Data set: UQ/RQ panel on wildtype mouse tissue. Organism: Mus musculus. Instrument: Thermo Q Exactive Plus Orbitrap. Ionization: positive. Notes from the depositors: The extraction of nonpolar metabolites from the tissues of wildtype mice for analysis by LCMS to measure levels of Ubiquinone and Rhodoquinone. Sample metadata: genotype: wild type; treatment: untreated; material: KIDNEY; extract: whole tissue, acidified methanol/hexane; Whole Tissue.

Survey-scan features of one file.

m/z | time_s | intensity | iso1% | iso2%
812.528 | 19 | 1.9e5 | - | -
828.551 | 27 | 1.2e5 | - | -
812.545 | 28 | 2.4e5 | - | -
804.568 | 28 | 7.3e4 | 50 | -
773.078 | 28 | 7.5e4 | 20 | 38
815.707 | 28 | 1.3e5 | 43 | 11
792.555 | 28 | 2.6e6 | 50 | 14
768.554 | 28 | 6.0e5 | 45 | 15
808.586 | 28 | 4.6e5 | 32 | -
789.625 | 28 | 2.2e5 | - | -
758.570 | 28 | 2.0e5 | 42 | -
784.592 | 28 | 1.2e5 | 26 | -
810.607 | 28 | 1.2e5 | - | -
761.590 | 28 | 1.2e5 | - | -
727.547 | 28 | 1.2e5 | - | -
832.587 | 28 | 1.1e5 | 55 | -
928.774 | 28 | 9.3e4 | 60 | 16
746.579 | 28 | 8.7e4 | - | -
814.668 | 28 | 8.6e4 | - | -
763.543 | 28 | 8.2e4 | - | -
917.570 | 28 | 8.2e4 | 54 | 22
780.567 | 28 | 7.2e4 | - | -
838.631 | 28 | 6.9e4 | - | -
626.081 | 29 | 1.2e5 | 21 | 28
732.553 | 29 | 8.1e4 | 48 | -
905.167 | 29 | 7.1e4 | - | -
633.155 | 29 | 6.2e5 | 20 | 22
758.169 | 29 | 2.0e5 | - | -
890.258 | 29 | 1.5e5 | 36 | 22
723.197 | 29 | 8.9e4 | 20 | -
655.140 | 29 | 7.7e4 | 22 | -
883.183 | 29 | 7.0e4 | - | -
772.317 | 29 | 4.1e5 | 30 | -
662.210 | 29 | 3.9e5 | 23 | 17
765.243 | 29 | 3.5e5 | 30 | 16
694.147 | 29 | 1.7e5 | 26 | 16
640.229 | 29 | 1.3e5 | 23 | -
787.224 | 29 | 8.7e4 | 32 | -
897.332 | 29 | 8.6e4 | - | -
951.251 | 29 | 7.8e4 | 32 | 16
670.725 | 29 | 7.5e4 | 62 | -
919.310 | 29 | 7.5e4 | - | -
678.166 | 29 | 1.3e5 | 22 | 15
794.301 | 29 | 3.1e5 | 28 | -
862.213 | 29 | 7.3e4 | 32 | 44
684.195 | 30 | 1.2e5 | 33 | -
813.531 | 30 | 9.4e4 | - | -
837.536 | 30 | 9.8e4 | - | -
812.528 | 31 | 2.2e5 | - | -
615.176 | 32 | 1.0e5 | 28 | 18
664.117 | 32 | 7.8e4 | 31 | -
627.202 | 33 | 1.1e5 | 25 | 6
651.535 | 38 | 1.3e5 | - | -
742.539 | 38 | 1.3e5 | 44 | -
767.543 | 38 | 1.6e5 | - | -
751.547 | 38 | 1.5e5 | 61 | -
775.546 | 38 | 9.0e4 | - | -
748.527 | 39 | 1.2e5 | - | -
740.524 | 39 | 8.4e4 | - | -
750.544 | 39 | 3.3e5 | - | -
724.528 | 39 | 2.9e5 | 46 | -
726.542 | 39 | 1.4e5 | - | -
652.537 | 39 | 7.0e4 | - | -
700.529 | 39 | 7.2e4 | - | -
904.592 | 39 | 3.1e5 | 54 | -
766.540 | 39 | 3.0e5 | - | -
774.542 | 39 | 1.8e5 | - | -
809.599 | 41 | 6.8e4 | - | -
810.616 | 42 | 6.9e4 | 38 | -
828.555 | 42 | 1.3e5 | 50 | -
814.529 | 42 | 2.6e5 | 51 | -
910.552 | 42 | 1.5e5 | - | -
909.547 | 43 | 3.0e5 | - | -
931.527 | 43 | 9.5e4 | - | -
911.560 | 43 | 8.7e4 | 39 | -
947.502 | 44 | 7.5e4 | 51 | -
926.526 | 45 | 1.2e5 | - | -
925.520 | 45 | 2.3e5 | - | -
844.530 | 45 | 1.1e5 | - | -
927.529 | 45 | 7.5e4 | - | -
830.509 | 46 | 2.1e5 | 49 | 21
888.569 | 52 | 1.2e5 | - | -
887.565 | 53 | 2.2e5 | - | -
796.562 | 53 | 1.2e5 | 46 | 18
773.493 | 53 | 2.8e5 | - | -
774.516 | 53 | 1.8e5 | - | -
789.467 | 53 | 7.1e4 | - | -
751.518 | 53 | 4.3e5 | 62 | 19
708.493 | 55 | 1.3e5 | 45 | 11
664.462 | 56 | 1.9e5 | 39 | 9
620.437 | 58 | 1.8e5 | 39 | 8
732.549 | 60 | 1.0e5 | 41 | -
688.521 | 62 | 1.1e5 | 37 | 15
644.495 | 63 | 1.3e5 | 39 | 11
600.467 | 65 | 1.0e5 | 38 | -
814.545 | 76 | 8.5e4 | - | -
814.520 | 77 | 9.0e4 | 41 | -
719.542 | 77 | 9.1e4 | - | -
814.544 | 78 | 8.1e4 | - | -
814.520 | 80 | 9.4e4 | - | -
718.539 | 81 | 1.9e5 | - | -
814.545 | 82 | 8.1e4 | - | -
790.533 | 83 | 3.9e5 | - | -
627.535 | 84 | 7.8e5 | 45 | -
672.526 | 85 | 7.0e4 | 38 | -
791.539 | 87 | 1.9e5 | - | -
769.557 | 89 | 3.1e6 | - | -
814.544 | 90 | 8.1e4 | 39 | -
768.555 | 93 | 6.4e6 | - | -
770.561 | 93 | 8.5e5 | - | -
814.545 | 94 | 7.8e4 | - | -
771.564 | 94 | 1.7e5 | - | -
616.177 | 97 | 1.4e6 | 41 | 10
657.204 | 97 | 2.7e5 | 45 | 12
614.182 | 97 | 9.9e4 | - | -
836.529 | 99 | 3.2e5 | 58 | 30
876.610 | 103 | 1.3e5 | 50 | 20
814.521 | 112 | 6.8e4 | - | -
860.618 | 114 | 9.6e4 | - | -
629.548 | 118 | 1.6e5 | - | -
814.523 | 122 | 7.0e4 | - | -
906.608 | 124 | 8.8e4 | - | -
878.622 | 129 | 1.5e5 | 54 | 23
814.524 | 131 | 6.8e4 | - | -
776.559 | 133 | 9.2e5 | - | -
777.562 | 134 | 4.6e5 | - | -
862.629 | 144 | 1.1e5 | 58 | 20
814.563 | 157 | 7.9e4 | - | -
784.580 | 176 | 8.4e4 | - | -
784.604 | 179 | 8.6e4 | - | -
784.580 | 192 | 8.2e4 | - | -
814.546 | 211 | 8.2e4 | - | -
815.714 | 231 | 8.5e4 | - | -
701.560 | 235 | 4.2e5 | - | -
702.553 | 237 | 3.8e5 | - | -
603.534 | 237 | 8.5e4 | 44 | -
758.570 | 238 | 8.1e5 | 47 | -
837.531 | 238 | 1.8e5 | - | -
810.590 | 238 | 1.3e5 | - | -
815.695 | 238 | 1.2e5 | 42 | 12
781.561 | 238 | 1.0e5 | - | -
762.504 | 239 | 8.9e5 | 51 | -
744.556 | 239 | 5.6e5 | 47 | 19
760.586 | 239 | 3.1e5 | 41 | -
840.534 | 239 | 9.3e4 | 57 | -
765.552 | 239 | 8.2e4 | - | -
788.623 | 239 | 5.1e5 | 46 | -
814.570 | 239 | 2.7e5 | - | -
764.531 | 239 | 2.2e5 | - | -
703.556 | 239 | 1.7e5 | 43 | -
830.563 | 239 | 1.1e5 | 51 | -
752.560 | 240 | 1.3e6 | 47 | 20
782.571 | 240 | 4.1e5 | 48 | -
786.606 | 240 | 3.9e5 | 48 | -
778.573 | 240 | 3.0e5 | 41 | -
838.631 | 240 | 7.3e4 | 63 | -
792.590 | 240 | 3.6e6 | 51 | 16
806.570 | 240 | 1.1e6 | 52 | -
818.605 | 240 | 4.2e5 | 53 | 21
808.587 | 240 | 3.8e5 | 41 | -
771.574 | 240 | 1.6e5 | - | -
816.565 | 240 | 1.1e5 | - | -
729.562 | 240 | 7.8e4 | - | -
828.547 | 240 | 7.7e4 | 49 | -
750.537 | 240 | 7.1e4 | - | -
784.596 | 241 | 3.2e5 | 45 | -
780.559 | 241 | 2.3e5 | - | -
928.774 | 241 | 1.6e5 | - | -
791.556 | 241 | 1.2e5 | - | -
832.586 | 241 | 7.9e4 | 46 | -
812.513 | 242 | 5.5e5 | 53 | -
834.611 | 242 | 1.3e5 | - | -
815.553 | 242 | 1.1e5 | - | -
774.539 | 242 | 1.1e5 | - | -
730.574 | 242 | 8.9e4 | 44 | -
732.557 | 242 | 8.0e4 | 40 | -
728.561 | 242 | 1.8e5 | - | -
738.507 | 243 | 1.0e6 | 47 | 17
929.777 | 243 | 9.4e4 | - | -
838.651 | 243 | 7.6e4 | - | -
722.508 | 245 | 1.1e5 | 49 | -
628.196 | 245 | 1.8e6 | 59 | 45
788.513 | 245 | 1.1e6 | 51 | 24
820.514 | 245 | 1.8e5 | 56 | -
678.480 | 245 | 1.1e5 | 45 | -
688.518 | 245 | 8.4e4 | - | -
714.512 | 245 | 7.9e4 | 47 | -
600.471 | 245 | 6.9e4 | - | -
620.437 | 246 | 1.1e5 | 40 | -
634.452 | 246 | 1.0e5 | - | -
644.500 | 246 | 8.8e4 | 41 | -
658.507 | 246 | 8.2e4 | 43 | -
986.717 | 247 | 2.0e5 | 67 | -
968.708 | 247 | 8.0e4 | 66 | -
906.559 | 247 | 7.2e4 | - | -
716.547 | 247 | 8.6e4 | 48 | -
672.522 | 248 | 1.3e5 | 50 | -
700.551 | 249 | 7.7e4 | - | -
664.457 | 250 | 1.8e5 | - | -
628.499 | 250 | 1.2e5 | - | -
764.554 | 250 | 1.1e5 | - | -
970.722 | 250 | 1.5e5 | 55 | -
992.707 | 250 | 7.8e4 | 57 | -
944.708 | 250 | 7.1e4 | 59 | -
642.513 | 251 | 1.0e5 | 47 | -
686.543 | 251 | 7.5e4 | - | -
603.452 | 252 | 1.5e5 | - | -
612.505 | 252 | 7.0e4 | 36 | -
934.569 | 253 | 1.5e5 | 57 | -
856.521 | 253 | 1.3e5 | 59 | -
619.457 | 253 | 8.0e4 | 66 | -
685.389 | 253 | 9.4e4 | 36 | -
702.215 | 254 | 2.3e6 | 67 | 52
641.367 | 254 | 1.3e5 | 40 | -
648.483 | 254 | 1.2e5 | 56 | -
603.966 | 254 | 1.1e5 | - | -
735.547 | 254 | 1.1e5 | 74 | -
677.500 | 254 | 1.1e5 | 69 | -
633.491 | 254 | 9.5e4 | - | -
615.368 | 254 | 8.6e4 | - | -
708.498 | 255 | 1.3e5 | - | -
706.521 | 255 | 1.2e5 | 67 | -
765.066 | 255 | 7.3e4 | 25 | -
674.519 | 255 | 7.1e4 | 66 | -
642.506 | 255 | 8.6e4 | - | -
690.527 | 256 | 2.9e5 | 47 | -
661.507 | 256 | 2.8e5 | 74 | -
962.631 | 256 | 2.0e5 | 63 | 24
632.987 | 256 | 1.7e5 | 20 | -
680.476 | 256 | 1.2e5 | - | -
822.607 | 256 | 7.1e4 | 62 | -
656.515 | 257 | 1.1e5 | 64 | -
844.698 | 257 | 7.4e4 | - | -
934.614 | 257 | 7.2e4 | 60 | -
632.485 | 258 | 2.2e5 | - | -
818.682 | 258 | 2.0e5 | 55 | -
840.659 | 258 | 1.4e5 | 52 | 29
691.029 | 259 | 2.3e5 | 24 | 9
748.568 | 260 | 3.0e5 | 73 | -
719.548 | 260 | 3.0e5 | 85 | -
614.624 | 260 | 8.8e4 | - | -
777.589 | 261 | 2.3e5 | 83 | -
806.607 | 261 | 1.8e5 | 87 | -
808.672 | 261 | 9.4e4 | - | -
830.652 | 261 | 7.4e4 | 60 | -
696.475 | 261 | 7.3e4 | - | -
776.234 | 261 | 1.6e6 | 74 | 61
679.451 | 261 | 2.1e5 | - | -
972.737 | 261 | 1.5e5 | - | -
824.660 | 262 | 8.8e4 | 57 | -
835.632 | 263 | 1.3e5 | 93 | -
832.694 | 263 | 7.9e4 | - | -
656.228 | 263 | 1.1e5 | 60 | 46
612.610 | 263 | 1.0e5 | 44 | -
864.651 | 263 | 9.6e4 | 79 | -
893.697 | 264 | 1.1e5 | 72 | -
865.662 | 265 | 7.0e4 | - | -
820.628 | 269 | 7.1e4 | - | -
850.253 | 269 | 1.3e6 | 81 | 70
680.613 | 269 | 1.0e5 | - | -
888.638 | 270 | 4.3e5 | 56 | 22
672.540 | 270 | 2.3e5 | 48 | -
816.620 | 270 | 1.8e5 | 58 | -
798.649 | 270 | 1.7e5 | 57 | -
824.660 | 270 | 1.3e5 | 59 | -
803.598 | 270 | 1.1e5 | - | -
960.752 | 270 | 1.0e5 | 66 | -
934.735 | 270 | 1.0e5 | 82 | -
860.611 | 270 | 1.0e5 | 72 | -
677.492 | 270 | 9.3e4 | - | -
858.664 | 270 | 9.1e4 | - | -
679.472 | 270 | 8.7e4 | - | -
838.677 | 270 | 6.9e4 | - | -
830.634 | 271 | 5.2e5 | 56 | -
684.554 | 271 | 3.6e5 | 56 | -
608.525 | 271 | 3.3e5 | - | -
744.562 | 271 | 2.9e5 | 54 | 23
806.655 | 271 | 2.6e5 | - | -
869.701 | 271 | 1.6e5 | - | -
613.481 | 271 | 1.5e5 | - | -
868.694 | 271 | 1.5e5 | - | -
740.493 | 271 | 1.4e5 | - | -
822.637 | 271 | 1.3e5 | 51 | -
804.625 | 271 | 1.3e5 | 57 | -
712.468 | 271 | 1.2e5 | 53 | -
894.741 | 271 | 1.1e5 | - | -
994.719 | 271 | 1.1e5 | 72 | -
917.701 | 271 | 1.1e5 | - | -
730.556 | 271 | 1.1e5 | 59 | -
922.758 | 271 | 9.9e4 | - | -
920.728 | 271 | 9.4e4 | - | -
910.731 | 271 | 9.1e4 | - | -
857.653 | 271 | 8.7e4 | - | -
826.681 | 271 | 8.6e4 | - | -
757.626 | 271 | 8.5e4 | - | -
956.722 | 271 | 8.4e4 | 86 | -
631.552 | 271 | 8.0e4 | - | -
688.565 | 271 | 8.0e4 | - | -
736.526 | 271 | 7.1e4 | 55 | -
843.671 | 271 | 6.8e4 | - | -
959.759 | 271 | 6.8e4 | - | -
658.542 | 271 | 1.8e6 | 49 | -
832.665 | 271 | 1.3e6 | 54 | 17
810.687 | 271 | 1.2e6 | 55 | -
617.515 | 271 | 1.1e6 | 44 | -
634.542 | 271 | 1.0e6 | 41 | -
641.514 | 271 | 8.7e5 | - | -
639.496 | 271 | 4.0e5 | 46 | -
691.514 | 271 | 3.8e5 | 43 | -
603.532 | 271 | 2.5e5 | - | -
768.537 | 271 | 2.3e5 | - | -
643.530 | 271 | 1.8e5 | - | -
615.584 | 271 | 1.6e5 | 45 | -
667.527 | 271 | 1.6e5 | 53 | -
766.664 | 271 | 1.5e5 | 54 | -
974.748 | 271 | 1.5e5 | 69 | 49
788.520 | 271 | 1.5e5 | 48 | -
787.605 | 271 | 1.4e5 | - | -
601.522 | 271 | 1.4e5 | 43 | -
689.501 | 271 | 1.3e5 | 44 | -
836.619 | 271 | 1.3e5 | - | -
752.546 | 271 | 1.2e5 | - | -
630.630 | 271 | 1.2e5 | - | -
973.742 | 271 | 1.1e5 | - | -
800.659 | 271 | 1.1e5 | - | -
749.513 | 271 | 1.1e5 | 52 | -
738.510 | 271 | 1.1e5 | 36 | -
788.629 | 271 | 1.1e5 | - | -
764.535 | 271 | 9.1e4 | - | -
776.553 | 271 | 9.0e4 | 77 | -
856.647 | 271 | 9.0e4 | - | -
849.623 | 271 | 8.9e4 | 64 | -
915.691 | 271 | 8.2e4 | - | -
819.601 | 271 | 7.9e4 | - | -
841.658 | 271 | 7.0e4 | - | -
962.775 | 272 | 3.4e5 | 61 | -
758.575 | 272 | 2.4e5 | 62 | -
705.525 | 272 | 2.2e5 | - | -
941.706 | 272 | 1.8e5 | 65 | -
874.799 | 272 | 1.7e5 | - | -
967.718 | 272 | 1.5e5 | 77 | -
607.393 | 272 | 1.4e5 | 43 | -
818.625 | 272 | 1.2e5 | - | -
785.661 | 272 | 1.2e5 | - | -
900.822 | 272 | 1.1e5 | - | -
661.557 | 272 | 1.1e5 | - | -
761.586 | 272 | 1.0e5 | - | -
762.596 | 272 | 8.9e4 | - | -
771.595 | 272 | 6.8e4 | - | -
686.561 | 272 | 6.3e5 | 47 | -
936.753 | 272 | 4.4e5 | - | -
852.698 | 272 | 1.6e5 | - | -
812.512 | 272 | 1.5e5 | 48 | -
872.787 | 272 | 1.4e5 | - | -
921.739 | 272 | 1.4e5 | - | -
898.785 | 272 | 1.3e5 | - | -
938.770 | 272 | 1.3e5 | - | -
897.744 | 272 | 1.2e5 | - | -
876.819 | 272 | 1.2e5 | - | -
844.647 | 272 | 1.0e5 | 81 | -
783.565 | 272 | 9.9e4 | - | -
778.619 | 272 | 9.4e4 | - | -
853.714 | 272 | 9.0e4 | - | -
867.704 | 272 | 8.8e4 | - | -
848.774 | 272 | 8.8e4 | 41 | -
706.513 | 272 | 8.4e4 | - | -
871.719 | 272 | 7.0e4 | - | -
944.737 | 272 | 6.9e4 | 93 | -
700.573 | 273 | 4.9e5 | 50 | -
714.593 | 273 | 2.8e5 | 58 | -
610.633 | 273 | 2.8e5 | 42 | -
719.541 | 273 | 1.4e5 | - | -
786.612 | 273 | 1.0e5 | - | -
642.528 | 273 | 9.9e4 | - | -
718.547 | 273 | 8.0e4 | - | -
729.610 | 273 | 7.5e4 | - | -
740.613 | 273 | 7.0e4 | - | -
772.599 | 274 | 1.6e5 | 60 | 47
624.606 | 274 | 1.4e5 | 42 | -
939.835 | 274 | 2.8e5 | 64 | 17
604.536 | 274 | 1.2e5 | - | -
958.729 | 274 | 9.0e4 | 74 | -
961.804 | 275 | 1.2e5 | - | -
780.643 | 275 | 9.6e4 | 57 | -
647.466 | 275 | 8.4e4 | - | -
648.467 | 275 | 8.2e4 | - | -
785.584 | 276 | 7.3e4 | - | -
644.594 | 277 | 1.5e5 | - | -
626.591 | 277 | 1.0e5 | 30 | -
662.602 | 277 | 7.7e4 | - | -
645.606 | 277 | 7.3e4 | - | -
615.495 | 278 | 7.0e4 | - | -
800.624 | 279 | 8.4e4 | 69 | -
924.270 | 280 | 9.3e5 | 87 | 83
697.473 | 280 | 1.5e5 | 25 | -
703.568 | 280 | 1.2e5 | - | -
629.568 | 280 | 1.2e5 | - | -
920.730 | 280 | 1.2e5 | - | -
618.568 | 280 | 1.0e5 | 54 | -
778.692 | 280 | 9.2e4 | 54 | -
